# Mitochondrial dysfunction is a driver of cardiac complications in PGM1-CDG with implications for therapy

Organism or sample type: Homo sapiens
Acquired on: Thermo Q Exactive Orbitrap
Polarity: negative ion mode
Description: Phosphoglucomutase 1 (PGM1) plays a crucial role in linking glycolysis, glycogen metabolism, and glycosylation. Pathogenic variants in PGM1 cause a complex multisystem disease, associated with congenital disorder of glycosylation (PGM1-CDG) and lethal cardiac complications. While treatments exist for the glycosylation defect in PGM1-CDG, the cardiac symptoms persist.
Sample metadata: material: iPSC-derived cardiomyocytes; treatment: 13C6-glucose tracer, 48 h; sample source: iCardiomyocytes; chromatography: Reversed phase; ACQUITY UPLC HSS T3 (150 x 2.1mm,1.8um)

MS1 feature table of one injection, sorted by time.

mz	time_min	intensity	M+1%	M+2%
428.313	29.77	1.1e6	24	-
332.222	29.77	5.0e5	-	-
498.355	29.77	4.9e5	-	-
130.944	29.78	1.3e7	-	-
354.264	29.78	8.5e5	-	-
657.459	29.78	5.3e5	41	-
295.227	29.78	5.2e5	-	-
380.280	29.79	5.6e6	23	-
414.286	29.79	8.5e5	30	-
320.259	29.80	5.4e5	-	-
413.302	29.81	1.5e7	22	3
213.197	29.81	5.1e5	-	-
130.944	29.82	1.4e7	1	-
272.223	29.82	3.5e6	14	-
139.076	29.82	2.8e6	9	-
389.257	29.82	1.5e6	20	29
168.176	29.82	4.8e5	-	-
399.286	29.83	1.1e6	22	-
296.222	29.84	2.2e6	20	-
422.338	29.84	5.4e5	-	-
476.386	29.84	4.5e5	-	-
482.360	29.85	5.2e5	-	-
320.199	29.85	5.0e5	-	-
340.248	29.86	1.0e6	21	-
319.227	29.86	5.5e5	-	-
130.944	29.87	1.3e7	-	-
284.223	29.87	5.9e6	16	-
330.228	29.87	9.9e5	21	-
400.306	29.88	4.9e6	22	-
653.301	29.88	6.1e5	-	-
247.170	29.88	5.0e5	-	-
429.333	29.89	1.7e6	27	-
347.269	29.89	7.6e5	-	-
407.291	29.90	9.9e5	27	-
462.152	29.90	6.4e5	-	-
453.333	29.91	1.9e6	27	-
129.056	29.92	2.2e6	-	-
227.213	29.92	7.4e5	-	-
424.343	29.93	1.7e6	24	-
441.297	29.93	1.1e6	24	-
433.307	29.94	1.9e6	28	-
297.254	29.94	1.3e6	20	-
421.379	29.95	2.4e6	28	-
337.205	29.95	1.0e6	-	-
337.285	29.98	1.3e6	22	-
335.270	29.98	1.1e6	23	-
424.306	29.98	9.6e5	-	-
362.269	29.98	6.6e5	24	-
484.412	29.98	4.5e5	-	-
371.291	29.99	2.5e6	21	-
397.307	29.99	2.3e6	26	-
402.286	29.99	4.8e5	-	-
391.332	29.99	4.5e5	-	-
550.459	30.00	1.1e6	39	-
453.370	30.02	1.1e6	29	-
485.360	30.05	1.2e6	29	-
531.318	30.05	5.4e5	-	-
505.302	30.06	2.1e6	27	-
483.344	30.06	1.3e6	26	-
341.195	30.06	1.1e6	24	-
413.338	30.07	1.2e6	-	-
380.280	30.08	1.1e7	23	3
376.270	30.08	3.1e6	-	-
192.139	30.08	8.1e5	-	-
356.235	30.08	6.0e5	38	36
353.316	30.08	5.8e5	-	-
320.259	30.09	9.2e5	25	-
401.130	30.10	1.6e6	-	-
368.280	30.10	1.3e6	21	-
366.264	30.10	6.0e5	-	-
269.187	30.10	4.7e5	-	-
467.349	30.11	1.2e6	-	-
377.272	30.11	1.0e6	-	-
463.149	30.11	5.0e5	-	-
461.152	30.12	3.7e6	-	-
271.228	30.12	2.7e6	19	15
381.231	30.12	7.7e5	-	-
272.223	30.13	2.5e6	16	-
653.301	30.13	6.7e5	40	-
449.338	30.13	4.4e5	-	-
299.233	30.14	4.0e6	18	-
484.376	30.14	5.2e5	30	-
342.264	30.15	1.0e6	21	-
369.275	30.16	2.1e6	23	-
429.297	30.16	1.3e6	23	-
455.328	30.17	6.5e5	35	-
250.343	30.19	3.8e6	16	-
405.287	30.19	1.8e6	21	-
249.336	30.19	8.7e5	-	-
130.944	30.20	1.1e7	-	-
238.343	30.20	4.0e6	14	-
225.186	30.20	7.9e5	-	-
283.239	30.21	4.4e6	16	-
142.124	30.21	4.1e6	8	-
197.155	30.21	1.9e6	12	-
376.262	30.21	1.2e6	21	36
237.336	30.21	1.1e6	-	-
386.290	30.21	9.2e5	-	-
340.285	30.21	5.1e5	-	-
365.280	30.22	1.8e6	22	-
